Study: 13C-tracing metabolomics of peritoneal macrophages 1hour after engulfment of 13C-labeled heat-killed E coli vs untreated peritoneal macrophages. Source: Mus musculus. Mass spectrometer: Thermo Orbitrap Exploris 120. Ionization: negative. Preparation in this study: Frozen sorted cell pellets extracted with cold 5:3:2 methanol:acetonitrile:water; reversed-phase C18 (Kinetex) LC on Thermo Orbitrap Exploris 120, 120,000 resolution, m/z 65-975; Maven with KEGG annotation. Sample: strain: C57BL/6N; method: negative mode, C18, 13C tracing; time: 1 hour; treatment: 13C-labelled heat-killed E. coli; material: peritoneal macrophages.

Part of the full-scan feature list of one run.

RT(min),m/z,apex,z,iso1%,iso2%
0.68,394.896,1.9e5,-,-,-
0.68,562.799,1.5e5,-,-,-
0.68,480.853,1.4e5,-,-,-
0.68,145.098,1.4e5,-,-,-
0.68,114.980,1.4e5,-,-,-
0.68,539.875,1.2e5,-,-,-
0.68,726.777,1.1e5,-,-,-
0.68,768.815,1.1e5,-,-,-
0.68,747.782,1.0e5,-,-,-
0.68,273.962,1.0e5,-,-,-
0.68,160.038,9.6e4,-,-,-
0.68,558.903,9.4e4,-,-,-
0.69,612.797,9.3e5,-,-,-
0.69,588.835,8.7e5,1,11,-
0.69,628.828,7.9e5,-,-,-
0.69,546.825,6.0e5,-,-,-
0.69,824.725,5.1e5,-,-,-
0.69,718.761,5.0e5,-,-,-
0.69,156.991,4.7e5,-,-,-
0.69,384.951,3.6e5,-,-,-
0.69,144.975,3.3e5,-,-,-
0.69,362.891,3.2e5,-,-,-
0.69,840.756,3.1e5,-,-,-
0.69,628.771,3.1e5,-,-,-
0.69,176.976,2.4e5,-,-,-
0.69,538.838,2.3e5,-,-,-
0.69,840.700,2.2e5,-,-,-
0.69,750.766,2.2e5,-,-,-
0.69,930.689,2.1e5,-,-,-
0.69,173.104,1.8e5,-,-,-
0.69,468.856,1.7e5,-,-,-
0.69,567.830,1.6e5,-,-,-
0.69,641.817,1.6e5,-,-,-
0.69,412.946,1.5e5,-,-,-
0.69,502.867,1.4e5,-,-,-
0.69,702.787,1.4e5,-,-,-
0.69,856.730,1.3e5,-,-,-
0.69,767.779,1.2e5,-,-,-
0.69,346.974,1.2e5,-,-,-
0.69,946.662,1.1e5,-,-,-
0.69,582.864,1.1e5,-,-,-
0.69,482.871,9.5e5,-,-,-
0.69,506.832,4.7e5,-,-,-
0.69,474.884,4.1e5,-,-,-
0.69,408.912,3.8e5,-,-,-
0.69,604.809,2.9e5,-,-,-
0.69,758.753,2.6e5,-,-,-
0.69,367.882,2.6e5,-,-,-
0.69,514.876,2.6e5,-,-,-
0.69,644.802,2.2e5,-,-,-
0.69,734.735,2.2e5,-,-,-
0.69,620.841,2.1e5,-,-,-
0.69,726.805,1.7e5,-,-,-
0.69,668.763,1.5e5,-,-,-
0.69,792.777,1.3e5,-,-,-
0.69,542.871,1.1e5,-,-,-
0.69,566.833,1.1e5,-,-,-
0.70,220.945,7.6e5,-,-,-
0.70,286.916,6.4e5,-,-,-
0.70,368.919,5.0e5,-,-,-
0.70,392.881,3.9e5,-,-,-
0.70,206.950,3.4e5,-,-,-
0.70,498.845,2.9e5,-,-,-
0.70,312.914,2.6e5,-,-,-
0.70,416.842,2.5e5,-,-,-
0.70,141.021,2.4e5,-,-,-
0.70,350.870,2.4e5,-,-,-
0.70,556.887,2.4e5,-,-,-
0.70,686.812,2.0e5,-,-,-
0.70,476.899,1.8e5,-,-,-
0.70,522.806,1.7e5,-,-,-
0.70,816.738,1.6e5,-,-,-
0.70,216.968,8.2e4,-,-,-
0.70,268.924,8.9e5,-,-,-
0.70,188.939,7.9e5,-,-,-
0.70,294.904,5.5e5,-,-,-
0.70,440.861,4.5e5,-,-,-
0.70,432.873,3.5e5,-,-,-
0.70,580.848,2.4e5,-,-,-
0.70,138.999,2.2e5,-,-,-
0.70,388.887,1.3e5,-,-,-
0.70,328.901,1.2e5,-,-,-
0.70,222.943,8.5e4,-,-,-
0.70,368.894,9.4e4,-,-,-
0.70,434.865,8.5e4,-,-,-
0.70,396.888,8.2e4,-,-,-
0.71,296.919,5.9e5,-,-,-
0.71,164.978,5.5e5,-,-,-
0.71,326.909,5.0e5,-,-,-
0.71,122.968,4.6e5,-,-,-
0.71,244.906,3.8e5,-,-,-
0.71,288.932,2.0e5,-,-,-
0.71,272.901,1.6e5,-,-,-
0.71,180.926,1.2e5,-,-,-
0.71,450.896,9.2e4,-,-,-
0.71,286.891,8.6e4,-,-,-
0.71,168.989,8.0e4,-,-,-
0.71,178.934,2.6e5,-,-,-
0.71,168.973,2.1e5,-,-,-
0.71,150.963,1.3e5,-,-,-
0.71,198.963,1.2e5,-,-,-
0.71,312.893,1.0e5,-,-,-
0.71,317.977,1.0e5,-,-,-
0.72,256.927,6.5e5,-,-,-
0.72,444.894,4.9e5,-,-,-
0.72,206.929,2.2e5,-,-,-
0.72,184.968,2.1e5,-,-,-
0.72,347.886,1.7e5,-,-,-
0.72,456.834,1.5e5,-,-,-
0.72,661.785,1.3e5,-,-,-
0.72,500.861,1.2e5,-,-,-
0.72,377.910,1.0e5,-,-,-
0.72,572.861,8.3e4,-,-,-
0.73,310.878,2.5e5,-,-,-
0.73,354.904,2.1e5,-,-,-
0.73,166.957,1.3e5,-,-,-
0.73,204.913,3.4e5,-,-,-
0.73,180.952,1.2e5,-,-,-
0.74,134.895,4.5e5,-,-,-
0.74,136.962,9.6e4,-,-,-
0.74,220.914,8.6e4,-,-,-
0.75,195.906,3.7e5,1,12,-
0.75,192.911,1.2e5,-,-,-
0.76,136.892,1.8e5,-,-,-
0.77,83.025,2.0e5,-,-,-
0.78,187.010,1.9e5,-,-,-
0.79,83.025,2.7e5,-,-,-
0.79,130.087,8.6e4,-,-,-
0.79,97.041,9.9e4,-,-,-
0.80,217.003,7.9e5,-,-,-
0.80,201.026,6.7e5,1,12,15
0.80,235.974,6.5e5,-,-,-
0.80,174.992,5.6e5,-,-,-
0.80,159.015,2.0e5,1,7,-
0.80,117.929,3.9e5,-,-,-
0.81,187.010,2.5e5,1,6,24
0.81,120.032,1.9e5,-,-,-
0.81,160.977,1.7e5,-,-,-
0.82,83.025,2.8e5,-,-,-
0.83,187.010,2.5e5,-,-,-
0.83,214.985,8.1e4,-,-,-
0.83,120.032,1.9e5,-,-,-
0.83,157.123,2.3e5,-,-,-
0.84,235.974,6.9e5,-,-,-
0.84,90.971,1.7e5,-,-,-
0.84,256.996,9.3e4,-,-,-
0.85,160.977,2.8e5,-,-,-
0.85,80.917,9.5e5,-,-,-
0.86,89.024,2.2e5,1,6,-
0.86,188.972,1.1e5,-,-,-
0.87,235.974,7.8e5,-,-,-
0.87,157.123,2.3e5,-,-,-
0.87,174.992,9.7e5,-,-,-
0.87,132.982,3.4e5,-,-,-
0.88,127.001,3.1e5,-,-,-
0.88,160.977,2.5e5,-,-,-
0.88,80.917,9.9e5,-,-,-
0.88,83.025,3.3e5,-,-,-
0.91,126.965,7.9e5,-,-,-
0.91,157.123,2.2e5,-,-,-
0.92,80.917,9.6e5,-,-,-
0.92,235.974,8.6e5,-,-,-
0.92,96.970,7.3e5,-,-,-
0.92,89.024,2.3e5,-,-,-
0.92,162.893,8.6e4,-,-,-
0.92,160.977,2.3e5,-,-,-
0.93,96.970,7.0e5,-,-,-
0.94,157.123,2.7e5,-,-,-
0.96,80.917,9.6e5,-,-,-
0.97,83.025,3.6e5,-,-,-
0.97,132.923,1.1e5,-,-,-
0.98,80.917,9.8e5,-,-,-
0.98,126.905,1.9e5,-,-,-
1.01,274.968,8.1e4,-,-,-
1.01,192.965,8.9e5,1,5,42
1.01,126.965,7.8e5,-,-,-
1.01,220.960,7.6e5,1,5,38
1.01,174.955,6.9e5,1,4,40
1.01,132.982,6.9e5,-,-,-
1.01,160.977,5.5e5,1,4,-
1.01,201.026,4.7e5,-,-,-
1.01,238.969,3.8e5,1,6,26
1.01,176.970,3.2e5,-,-,-
1.01,90.971,2.9e5,-,-,-
1.01,132.944,2.3e5,-,-,-
1.01,120.032,2.1e5,-,-,-
1.01,224.923,2.1e5,-,-,-
1.01,130.965,2.0e5,-,-,-
1.01,90.934,1.9e5,-,-,-
1.01,392.965,1.7e5,-,-,-
1.01,266.933,1.6e5,-,-,-
1.01,370.923,1.6e5,-,-,-
1.01,308.944,1.5e5,-,-,-
1.01,368.927,1.4e5,-,-,-
1.01,350.954,1.3e5,-,-,-
1.01,176.934,1.2e5,-,-,-
1.01,231.979,1.2e5,-,-,-
1.01,118.927,1.1e5,-,-,-
1.01,178.966,1.1e5,-,-,-
1.01,326.917,1.0e5,-,-,-
